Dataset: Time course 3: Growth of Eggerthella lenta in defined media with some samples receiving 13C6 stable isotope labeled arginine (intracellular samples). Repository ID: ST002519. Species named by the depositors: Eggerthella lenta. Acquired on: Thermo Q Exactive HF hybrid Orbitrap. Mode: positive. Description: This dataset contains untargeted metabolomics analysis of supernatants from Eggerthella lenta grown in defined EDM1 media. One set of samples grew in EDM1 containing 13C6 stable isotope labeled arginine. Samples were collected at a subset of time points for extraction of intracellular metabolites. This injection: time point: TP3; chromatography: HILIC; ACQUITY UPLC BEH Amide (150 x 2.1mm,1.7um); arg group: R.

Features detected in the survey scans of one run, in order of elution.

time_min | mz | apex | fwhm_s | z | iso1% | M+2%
1.22 | 117.102 | 9.3e4 | 19 | - | - | -
1.22 | 393.795 | 9.2e4 | 5 | - | - | -
1.22 | 112.112 | 8.9e4 | 3 | - | - | -
1.22 | 264.244 | 8.7e4 | 8 | - | - | -
1.22 | 302.916 | 8.3e4 | 3 | - | - | -
1.22 | 74.085 | 8.2e4 | 23 | - | - | -
1.22 | 197.167 | 7.8e4 | 16 | - | - | -
1.22 | 337.122 | 7.6e4 | 4 | - | - | -
1.22 | 250.859 | 7.5e4 | 3 | - | - | -
1.22 | 293.883 | 6.7e4 | 4 | - | - | -
1.23 | 299.913 | 5.7e5 | 5 | - | - | -
1.23 | 140.107 | 4.1e5 | 6 | - | - | -
1.23 | 327.918 | 3.9e5 | 9 | - | - | -
1.23 | 99.512 | 3.8e5 | 32 | - | - | -
1.23 | 158.949 | 3.8e5 | 7 | - | - | -
1.23 | 201.992 | 3.7e5 | 5 | - | - | -
1.23 | 464.723 | 3.7e5 | 5 | - | - | -
1.23 | 188.979 | 3.6e5 | 41 | - | - | -
1.23 | 137.000 | 3.4e5 | 17 | - | - | -
1.23 | 405.825 | 2.8e5 | 8 | - | - | -
1.23 | 125.972 | 2.8e5 | 16 | - | - | -
1.23 | 129.959 | 2.7e5 | 41 | - | - | -
1.23 | 131.930 | 2.6e5 | 14 | - | - | -
1.23 | 163.991 | 2.5e5 | 5 | - | - | -
1.23 | 432.823 | 2.4e5 | 5 | - | - | -
1.23 | 357.824 | 2.2e5 | 7 | - | - | -
1.23 | 316.797 | 2.2e5 | 5 | - | - | -
1.23 | 275.233 | 2.1e5 | 3 | - | - | -
1.23 | 366.798 | 2.1e5 | 7 | - | - | -
1.23 | 181.139 | 2.1e5 | 7 | - | - | -
1.23 | 71.971 | 1.7e5 | 7 | - | - | -
1.23 | 313.929 | 1.6e5 | 14 | - | - | -
1.23 | 111.985 | 1.5e5 | 12 | - | - | -
1.23 | 112.018 | 1.5e5 | 22 | - | - | -
1.23 | 110.522 | 1.4e5 | 7 | - | - | -
1.23 | 651.680 | 1.4e5 | 5 | - | - | -
1.23 | 127.979 | 1.2e5 | 6 | - | - | -
1.23 | 226.012 | 1.2e5 | 5 | - | - | -
1.23 | 336.803 | 1.2e5 | 8 | - | - | -
1.23 | 276.897 | 1.2e5 | 5 | - | - | -
1.23 | 248.863 | 1.2e5 | 6 | - | - | -
1.23 | 115.979 | 1.2e5 | 9 | - | - | -
1.23 | 71.972 | 1.2e5 | 9 | - | - | -
1.23 | 197.980 | 1.2e5 | 3 | - | - | -
1.23 | 277.860 | 1.1e5 | 10 | - | - | -
1.23 | 122.964 | 1.1e5 | 2 | - | - | -
1.23 | 169.977 | 1.1e5 | 22 | - | - | -
1.23 | 362.803 | 1.1e5 | 4 | - | - | -
1.23 | 109.023 | 1.0e5 | 7 | - | - | -
1.23 | 87.100 | 9.9e4 | 8 | - | - | -
1.23 | 259.894 | 8.8e4 | 2 | - | - | -
1.23 | 177.980 | 8.5e4 | 6 | - | - | -
1.23 | 94.065 | 8.1e4 | 3 | - | - | -
1.23 | 197.168 | 7.9e4 | 5 | - | - | -
1.23 | 463.726 | 7.3e4 | 4 | - | - | -
1.23 | 273.032 | 6.4e5 | 2 | - | - | -
1.23 | 97.514 | 3.1e5 | 3 | - | - | -
1.23 | 232.006 | 2.8e5 | 2 | - | - | -
1.23 | 359.947 | 2.2e5 | 3 | - | - | -
1.23 | 87.004 | 1.7e5 | 5 | - | - | -
1.23 | 400.973 | 1.6e5 | 4 | - | - | -
1.23 | 131.974 | 1.4e5 | 10 | - | - | -
1.23 | 147.952 | 1.3e5 | 10 | - | - | -
1.23 | 99.969 | 1.2e5 | 7 | - | - | -
1.23 | 245.866 | 1.2e5 | 9 | - | - | -
1.23 | 314.850 | 1.1e5 | 10 | - | - | -
1.23 | 190.979 | 1.1e5 | 36 | - | - | -
1.23 | 127.968 | 9.9e4 | 25 | - | - | -
1.25 | 214.016 | 5.7e5 | 4 | - | - | -
1.25 | 168.138 | 3.6e5 | 7 | - | - | -
1.25 | 182.993 | 3.1e5 | 28 | - | - | -
1.25 | 99.014 | 2.3e5 | 2 | - | - | -
1.25 | 240.032 | 2.1e5 | 3 | - | - | -
1.25 | 272.903 | 1.4e5 | 6 | - | - | -
1.25 | 182.940 | 1.3e5 | 12 | - | - | -
1.25 | 390.838 | 1.2e5 | 5 | - | - | -
1.25 | 118.943 | 1.1e5 | 11 | - | - | -
1.25 | 108.518 | 9.9e4 | 3 | - | - | -
1.25 | 144.950 | 9.9e4 | 23 | - | - | -
1.25 | 368.794 | 8.4e4 | 6 | - | - | -
1.25 | 188.001 | 6.6e4 | 5 | - | - | -
1.26 | 404.947 | 4.2e5 | 2 | - | - | -
1.26 | 115.098 | 7.0e4 | 5 | - | - | -
1.27 | 448.338 | 1.8e5 | 3 | - | - | -
1.27 | 114.967 | 1.2e5 | 53 | - | - | -
1.27 | 441.330 | 1.1e5 | 2 | - | - | -
1.27 | 104.071 | 1.0e5 | 41 | - | - | -
1.27 | 767.024 | 1.0e5 | 3 | - | - | -
1.28 | 198.177 | 2.8e5 | 4 | - | - | -
1.28 | 114.084 | 2.4e5 | 8 | - | - | -
1.28 | 214.144 | 2.2e5 | 6 | - | - | -
1.28 | 133.076 | 1.9e5 | 9 | - | - | -
1.28 | 789.038 | 9.3e4 | 4 | - | - | -
1.28 | 482.406 | 8.9e4 | 12 | - | - | -
1.28 | 433.242 | 8.3e4 | 7 | - | - | -
1.28 | 190.123 | 5.7e4 | 10 | - | - | -
1.28 | 223.054 | 5.1e4 | 7 | - | - | -
1.29 | 114.087 | 4.7e5 | 6 | - | - | -
1.29 | 214.067 | 3.3e5 | 5 | - | - | -
1.29 | 114.083 | 1.7e5 | 4 | - | - | -
1.29 | 272.222 | 1.6e5 | 3 | - | - | -
1.29 | 141.970 | 1.3e5 | 12 | - | - | -
1.29 | 141.947 | 1.0e5 | 6 | - | - | -
1.29 | 313.322 | 6.4e4 | 3 | - | - | -
1.30 | 74.094 | 1.1e5 | 4 | - | - | -
1.30 | 144.992 | 7.9e4 | 7 | - | - | -
1.31 | 74.060 | 2.2e5 | 14 | - | - | -
1.31 | 832.563 | 6.6e4 | 7 | 2 | 133 | -
1.31 | 214.133 | 6.5e4 | 6 | - | - | -
1.31 | 76.039 | 6.1e4 | 18 | - | - | -
1.31 | 111.055 | 5.2e4 | 6 | - | - | -
1.32 | 212.001 | 3.6e5 | 2 | - | - | -
1.32 | 213.208 | 1.0e5 | 19 | - | - | -
1.32 | 168.011 | 9.0e4 | 2 | - | - | -
1.33 | 327.174 | 1.1e5 | 9 | - | - | -
1.33 | 99.014 | 1.0e5 | 4 | - | - | -
1.33 | 183.001 | 1.0e5 | 18 | - | - | -
1.33 | 330.301 | 9.8e4 | 14 | - | - | -
1.33 | 167.090 | 8.6e4 | 25 | - | - | -
1.33 | 279.094 | 8.3e4 | 5 | - | - | -
1.33 | 113.071 | 7.6e4 | 13 | - | - | -
1.33 | 94.065 | 7.5e4 | 4 | - | - | -
1.33 | 311.269 | 5.9e4 | 5 | - | - | -
1.33 | 139.993 | 5.4e4 | 10 | - | - | -
1.33 | 84.045 | 4.6e4 | 6 | - | - | -
1.34 | 289.249 | 6.7e5 | 2 | - | - | -
1.34 | 355.877 | 5.0e5 | 3 | - | - | -
1.34 | 339.137 | 3.2e5 | 2 | - | - | -
1.34 | 209.946 | 2.8e5 | 3 | - | - | -
1.34 | 464.891 | 2.6e5 | 2 | - | - | -
1.34 | 224.201 | 2.6e5 | 346 | - | - | -
1.34 | 291.999 | 2.4e5 | 3 | - | - | -
1.34 | 373.887 | 1.9e5 | 3 | - | - | -
1.34 | 115.959 | 1.8e5 | 2 | - | - | -
1.34 | 208.170 | 1.7e5 | 4 | - | - | -
1.34 | 180.175 | 1.6e5 | 2 | - | - | -
1.34 | 154.967 | 1.5e5 | 24 | - | - | -
1.34 | 248.978 | 1.4e5 | 3 | - | - | -
1.34 | 227.957 | 1.3e5 | 2 | - | - | -
1.34 | 501.807 | 1.3e5 | 6 | - | - | -
1.34 | 394.907 | 1.2e5 | 3 | - | - | -
1.34 | 254.969 | 1.2e5 | 2 | - | - | -
1.34 | 156.986 | 1.1e5 | 4 | - | - | -
1.34 | 403.361 | 9.5e4 | 7 | - | - | -
1.34 | 184.540 | 7.9e4 | 17 | - | - | -
1.34 | 170.154 | 7.8e4 | 4 | - | - | -
1.34 | 179.128 | 7.1e4 | 5 | - | - | -
1.34 | 91.054 | 7.0e4 | 35 | - | - | -
1.34 | 220.170 | 6.7e4 | 33 | - | - | -
1.34 | 136.076 | 6.6e4 | 25 | - | - | -
1.34 | 90.507 | 5.8e4 | 6 | - | - | -
1.34 | 337.121 | 5.8e4 | 5 | - | - | -
1.34 | 338.342 | 5.4e4 | 4 | - | - | -
1.36 | 114.114 | 2.5e5 | 4 | - | - | -
1.36 | 214.029 | 2.3e5 | 3 | - | - | -
1.36 | 214.060 | 1.5e5 | 5 | - | - | -
1.36 | 217.098 | 8.3e4 | 14 | - | - | -
1.37 | 228.179 | 1.0e5 | 8 | - | - | -
1.37 | 158.998 | 4.8e4 | 3 | - | - | -
1.37 | 228.232 | 4.7e4 | 8 | - | - | -
1.37 | 109.023 | 4.6e4 | 13 | - | - | -
1.38 | 114.096 | 6.8e5 | 10 | 1 | 16 | -
1.38 | 223.144 | 4.0e5 | 5 | - | - | -
1.38 | 115.089 | 3.5e5 | 9 | - | - | -
1.38 | 114.070 | 2.6e5 | 3 | - | - | -
1.38 | 249.170 | 1.9e5 | 2 | - | - | -
1.38 | 114.101 | 1.4e5 | 5 | - | - | -
1.38 | 182.942 | 8.6e4 | 3 | - | - | -
1.38 | 97.076 | 7.7e4 | 19 | - | - | -
1.38 | 159.027 | 6.2e4 | 6 | - | - | -
1.38 | 182.118 | 6.0e5 | 5 | 1 | 13 | -
1.38 | 214.112 | 2.5e5 | 3 | - | - | -
1.38 | 341.924 | 2.1e5 | 52 | - | - | -
1.38 | 408.788 | 1.0e5 | 26 | - | - | -
1.38 | 275.233 | 1.0e5 | 4 | - | - | -
1.38 | 140.967 | 8.8e4 | 3 | - | - | -
1.38 | 161.973 | 5.6e4 | 35 | - | - | -
1.38 | 316.797 | 5.4e4 | 11 | - | - | -
1.38 | 133.927 | 5.4e4 | 12 | - | - | -
1.38 | 119.975 | 5.4e4 | 4 | - | - | -
1.39 | 214.071 | 3.2e5 | 3 | - | - | -
1.39 | 174.149 | 7.9e4 | 2 | - | - | -
1.39 | 267.181 | 6.3e4 | 5 | - | - | -
1.39 | 277.860 | 5.5e4 | 4 | - | - | -
1.40 | 285.290 | 1.4e5 | 14 | - | - | -
1.41 | 144.066 | 1.0e5 | 10 | - | - | -
1.41 | 99.014 | 9.7e4 | 3 | - | - | -
1.41 | 135.114 | 9.4e4 | 19 | - | - | -
1.41 | 214.054 | 6.8e4 | 4 | - | - | -
1.41 | 330.247 | 6.8e4 | 5 | - | - | -
1.42 | 234.115 | 6.4e4 | 26 | - | - | -
1.43 | 216.160 | 4.6e5 | 3 | - | - | -
1.43 | 325.249 | 2.1e5 | 3 | - | - | -
1.43 | 170.154 | 8.2e4 | 6 | - | - | -
1.43 | 228.160 | 7.7e4 | 2 | - | - | -
1.43 | 228.008 | 7.4e4 | 6 | - | - | -
1.43 | 302.917 | 5.9e4 | 4 | - | - | -
1.44 | 284.058 | 3.7e5 | 2 | - | - | -
1.44 | 140.992 | 1.0e5 | 19 | - | - | -
1.44 | 144.963 | 8.9e4 | 13 | - | - | -
1.44 | 337.121 | 7.0e4 | 9 | - | - | -
1.44 | 144.993 | 6.9e4 | 11 | - | - | -
1.44 | 336.803 | 5.7e4 | 6 | - | - | -
1.44 | 94.065 | 5.3e4 | 18 | - | - | -
1.44 | 187.152 | 4.7e4 | 2 | - | - | -
1.44 | 410.803 | 4.3e4 | 2 | - | - | -
1.44 | 391.796 | 4.2e4 | 3 | - | - | -
1.45 | 209.138 | 3.8e5 | 4 | - | - | -
1.45 | 138.092 | 3.6e5 | 10 | - | - | -
1.45 | 214.030 | 3.0e5 | 8 | - | - | -
1.45 | 96.961 | 2.0e5 | 24 | - | - | -
1.45 | 226.012 | 1.6e5 | 32 | - | - | -
1.45 | 195.994 | 1.4e5 | 38 | - | - | -
1.45 | 273.298 | 7.4e4 | 11 | - | - | -
1.45 | 165.139 | 7.0e4 | 23 | - | - | -
1.45 | 293.883 | 5.9e4 | 13 | - | - | -
1.46 | 60.045 | 5.5e5 | 66 | - | - | -
1.46 | 174.055 | 3.5e5 | 4 | - | - | -
1.46 | 111.020 | 3.2e5 | 62 | - | - | -
1.46 | 90.507 | 7.2e4 | 6 | - | - | -
1.46 | 232.113 | 6.1e4 | 4 | - | - | -
1.46 | 540.725 | 3.9e4 | 4 | - | - | -
1.46 | 198.177 | 3.1e5 | 10 | - | - | -
1.46 | 182.977 | 2.8e5 | 30 | - | - | -
1.46 | 144.976 | 1.4e5 | 16 | - | - | -
1.46 | 224.989 | 1.3e5 | 35 | - | - | -
1.46 | 165.112 | 8.3e4 | 5 | - | - | -
1.46 | 137.999 | 5.6e4 | 12 | - | - | -
1.46 | 142.984 | 4.5e4 | 8 | - | - | -
1.46 | 171.185 | 4.5e4 | 9 | - | - | -
1.47 | 214.147 | 3.8e5 | 11 | - | - | -
1.47 | 196.159 | 2.3e5 | 46 | - | - | -
1.47 | 160.133 | 1.8e5 | 9 | - | - | -
1.47 | 183.031 | 1.0e5 | 29 | - | - | -
1.47 | 153.139 | 6.9e4 | 12 | - | - | -
1.47 | 390.798 | 6.0e4 | 10 | - | - | -
1.48 | 304.892 | 1.2e5 | 30 | - | - | -
1.48 | 318.908 | 9.6e4 | 11 | - | - | -
1.48 | 99.969 | 9.5e4 | 9 | - | - | -
1.48 | 298.893 | 6.3e4 | 6 | - | - | -
1.48 | 99.055 | 5.8e4 | 16 | - | - | -
1.48 | 437.815 | 5.4e4 | 3 | - | - | -
1.48 | 156.138 | 4.4e4 | 5 | - | - | -
1.49 | 184.134 | 2.4e5 | 3 | - | - | -
1.49 | 202.144 | 1.3e5 | 3 | - | - | -
1.49 | 214.060 | 1.2e5 | 5 | - | - | -
1.49 | 174.128 | 1.0e5 | 21 | - | - | -
1.49 | 197.167 | 8.7e4 | 11 | - | - | -
1.49 | 260.151 | 7.6e4 | 25 | - | - | -
1.49 | 196.119 | 7.6e4 | 21 | - | - | -
1.49 | 175.087 | 7.4e4 | 9 | - | - | -
1.49 | 127.123 | 6.6e4 | 12 | - | - | -
1.49 | 132.115 | 6.0e4 | 25 | - | - | -
1.49 | 536.728 | 5.9e4 | 16 | - | - | -
1.49 | 103.131 | 5.5e4 | 15 | - | - | -
1.50 | 214.034 | 3.7e5 | 3 | - | - | -
1.50 | 272.295 | 2.7e5 | 28 | - | - | -
1.50 | 140.967 | 1.2e5 | 6 | - | - | -
1.50 | 99.014 | 1.1e5 | 3 | - | - | -
1.50 | 357.348 | 8.5e4 | 21 | - | - | -
1.50 | 449.814 | 7.8e4 | 12 | - | - | -
1.50 | 221.994 | 7.8e4 | 8 | - | - | -
1.50 | 98.060 | 7.1e4 | 36 | - | - | -
1.50 | 277.860 | 6.7e4 | 23 | - | - | -
1.50 | 276.897 | 6.7e4 | 15 | - | - | -
1.50 | 143.090 | 5.1e4 | 15 | - | - | -
1.51 | 74.094 | 1.6e5 | 5 | - | - | -
1.51 | 108.518 | 8.8e4 | 26 | - | - | -
1.51 | 123.081 | 5.4e4 | 5 | - | - | -
1.51 | 206.067 | 5.3e4 | 5 | - | - | -
1.52 | 214.144 | 3.2e5 | 8 | - | - | -
1.52 | 163.965 | 1.2e5 | 55 | - | - | -
1.52 | 182.969 | 9.6e4 | 24 | - | - | -
1.52 | 279.007 | 8.7e4 | 3 | - | - | -
1.52 | 197.168 | 8.2e4 | 6 | - | - | -
1.52 | 173.128 | 6.8e4 | 11 | - | - | -
1.52 | 111.055 | 6.5e4 | 12 | - | - | -
1.52 | 309.895 | 6.3e4 | 9 | - | - | -
1.52 | 73.065 | 5.9e4 | 3 | - | - | -
1.52 | 505.750 | 5.7e4 | 3 | - | - | -
1.52 | 245.866 | 5.3e4 | 6 | - | - | -
1.52 | 117.102 | 5.2e4 | 3 | - | - | -
1.52 | 103.958 | 5.1e4 | 5 | - | - | -
1.52 | 494.812 | 4.4e4 | 7 | - | - | -
1.53 | 97.973 | 6.6e4 | 10 | - | - | -
1.53 | 99.092 | 4.9e4 | 5 | - | - | -
1.54 | 122.964 | 5.3e4 | 8 | - | - | -
1.54 | 338.342 | 5.0e4 | 6 | - | - | -
1.54 | 130.050 | 4.9e4 | 12 | - | - | -
1.55 | 97.040 | 1.5e5 | 7 | - | - | -
1.55 | 214.119 | 1.3e5 | 6 | - | - | -
1.55 | 214.057 | 1.2e5 | 12 | - | - | -
1.55 | 117.980 | 1.2e5 | 73 | - | - | -
1.55 | 214.050 | 1.0e5 | 12 | - | - | -
1.55 | 99.014 | 9.6e4 | 9 | - | - | -
1.55 | 97.965 | 8.3e4 | 21 | - | - | -
1.55 | 196.152 | 8.2e4 | 8 | - | - | -
1.55 | 233.122 | 6.5e4 | 12 | - | - | -
1.55 | 159.027 | 6.3e4 | 10 | - | - | -
1.55 | 105.070 | 6.1e4 | 63 | - | - | -
1.55 | 220.133 | 5.6e4 | 7 | - | - | -
1.56 | 270.043 | 1.0e5 | 2 | - | - | -
1.56 | 140.967 | 8.3e4 | 9 | - | - | -
1.56 | 133.927 | 8.0e4 | 18 | - | - | -
1.56 | 198.196 | 7.6e4 | 4 | - | - | -
1.56 | 228.105 | 7.4e4 | 58 | - | - | -
1.56 | 394.793 | 6.8e4 | 9 | - | - | -
1.56 | 95.086 | 4.0e4 | 5 | - | - | -
1.57 | 302.269 | 1.5e5 | 24 | - | - | -
1.57 | 354.932 | 1.4e5 | 74 | - | - | -
1.57 | 199.144 | 1.0e5 | 12 | - | - | -
1.57 | 99.969 | 9.1e4 | 9 | - | - | -
1.57 | 201.976 | 6.2e4 | 4 | - | - | -
1.57 | 84.045 | 6.2e4 | 20 | - | - | -
1.57 | 99.948 | 6.2e4 | 32 | - | - | -
1.57 | 214.211 | 6.1e4 | 14 | - | - | -
1.57 | 80.050 | 4.6e4 | 7 | - | - | -
1.57 | 139.993 | 4.6e4 | 5 | - | - | -
1.57 | 438.380 | 4.5e4 | 7 | - | - | -
1.58 | 214.064 | 1.4e5 | 6 | - | - | -
1.58 | 228.008 | 6.4e4 | 7 | - | - | -
1.58 | 117.074 | 5.8e4 | 16 | - | - | -
1.60 | 326.378 | 1.7e5 | 3 | - | - | -
1.60 | 135.081 | 1.5e5 | 6 | - | - | -
1.60 | 136.112 | 9.4e4 | 7 | - | - | -
1.60 | 177.112 | 7.3e4 | 7 | - | - | -
1.60 | 219.048 | 4.7e4 | 7 | - | - | -
1.61 | 124.112 | 3.7e5 | 5 | - | - | -
1.61 | 233.186 | 3.5e5 | 3 | - | - | -
1.61 | 283.074 | 2.7e5 | 3 | - | - | -
1.61 | 153.091 | 2.1e5 | 3 | - | - | -
1.61 | 152.107 | 1.7e5 | 3 | - | - | -
1.61 | 107.086 | 1.4e5 | 3 | - | - | -
1.61 | 125.096 | 1.2e5 | 3 | - | - | -
1.61 | 143.126 | 7.6e4 | 4 | - | - | -
1.61 | 109.101 | 5.9e4 | 14 | - | - | -
1.61 | 330.246 | 5.8e4 | 3 | - | - | -
1.61 | 200.075 | 5.6e4 | 11 | - | - | -
1.61 | 119.975 | 3.9e4 | 10 | - | - | -
1.62 | 214.067 | 2.5e5 | 15 | - | - | -
1.62 | 214.127 | 8.8e4 | 14 | - | - | -
1.62 | 333.320 | 5.1e4 | 2 | - | - | -
1.62 | 177.980 | 5.1e4 | 23 | - | - | -
1.62 | 81.017 | 5.0e4 | 3 | - | - | -
1.62 | 176.144 | 4.8e4 | 8 | - | - | -
1.63 | 184.989 | 1.5e5 | 10 | - | - | -
1.63 | 316.321 | 1.4e5 | 27 | - | - | -
1.63 | 143.082 | 1.2e5 | 12 | - | - | -
1.63 | 182.939 | 8.1e4 | 9 | - | - | -
1.63 | 217.098 | 7.6e4 | 22 | - | - | -
1.63 | 73.065 | 7.4e4 | 6 | - | - | -
1.64 | 212.149 | 5.1e5 | 7 | - | - | -
1.64 | 240.181 | 4.1e5 | 4 | 1 | 14 | -
1.64 | 197.168 | 8.1e4 | 12 | - | - | -
1.64 | 231.130 | 6.4e4 | 3 | - | - | -
1.64 | 110.522 | 5.4e4 | 3 | - | - | -
1.65 | 198.177 | 2.4e5 | 5 | - | - | -
1.65 | 89.071 | 1.6e5 | 5 | - | - | -
1.65 | 360.363 | 8.9e4 | 2 | - | - | -
1.65 | 306.920 | 7.6e4 | 4 | - | - | -
1.65 | 202.016 | 5.3e4 | 3 | - | - | -
1.66 | 270.316 | 5.2e5 | 2 | 1 | 22 | -
1.66 | 133.086 | 2.3e5 | 6 | - | - | -
1.66 | 110.060 | 1.4e5 | 11 | - | - | -
1.66 | 187.985 | 9.9e4 | 48 | - | - | -
1.66 | 452.850 | 7.9e4 | 3 | - | - | -
1.66 | 131.163 | 7.8e4 | 22 | - | - | -
1.66 | 205.000 | 5.5e4 | 4 | - | - | -
1.67 | 214.148 | 3.3e5 | 9 | - | - | -
1.67 | 130.086 | 2.2e5 | 116 | - | - | -
1.67 | 347.947 | 1.3e5 | 4 | - | - | -
1.67 | 74.099 | 1.0e5 | 2 | - | - | -
1.67 | 76.039 | 6.4e4 | 11 | - | - | -
1.68 | 332.331 | 6.5e5 | 3 | 1 | 32 | -
1.68 | 89.060 | 3.7e5 | 7 | - | - | -
1.68 | 208.995 | 5.8e4 | 3 | - | - | -
1.68 | 109.022 | 5.4e4 | 4 | - | - | -
1.68 | 142.000 | 5.1e4 | 12 | - | - | -
1.68 | 356.044 | 4.2e4 | 3 | - | - | -
1.69 | 196.155 | 2.5e5 | 7 | - | - | -
1.69 | 214.977 | 1.1e5 | 25 | - | - | -
1.69 | 152.071 | 9.7e4 | 10 | - | - | -
1.69 | 173.079 | 8.5e4 | 5 | - | - | -
1.69 | 214.132 | 7.3e4 | 4 | - | - | -
1.69 | 130.050 | 6.1e4 | 14 | - | - | -
1.69 | 159.027 | 5.2e4 | 29 | - | - | -
1.69 | 184.097 | 6.6e5 | 9 | 1 | 13 | -
1.69 | 200.128 | 1.5e5 | 6 | - | - | -
1.69 | 213.208 | 1.0e5 | 4 | - | - | -
1.69 | 316.797 | 5.5e4 | 6 | - | - | -
1.69 | 201.976 | 4.5e4 | 4 | - | - | -
1.70 | 144.976 | 1.2e5 | 7 | - | - | -
1.70 | 141.928 | 9.4e4 | 10 | - | - | -
1.70 | 190.123 | 5.6e4 | 24 | - | - | -
1.70 | 117.960 | 5.5e4 | 3 | - | - | -
1.70 | 218.091 | 4.6e4 | 8 | - | - | -
1.70 | 146.097 | 4.0e4 | 4 | - | - | -
1.71 | 124.076 | 2.3e5 | 6 | - | - | -
1.71 | 214.061 | 1.2e5 | 9 | - | - | -
1.71 | 389.257 | 4.3e4 | 6 | - | - | -
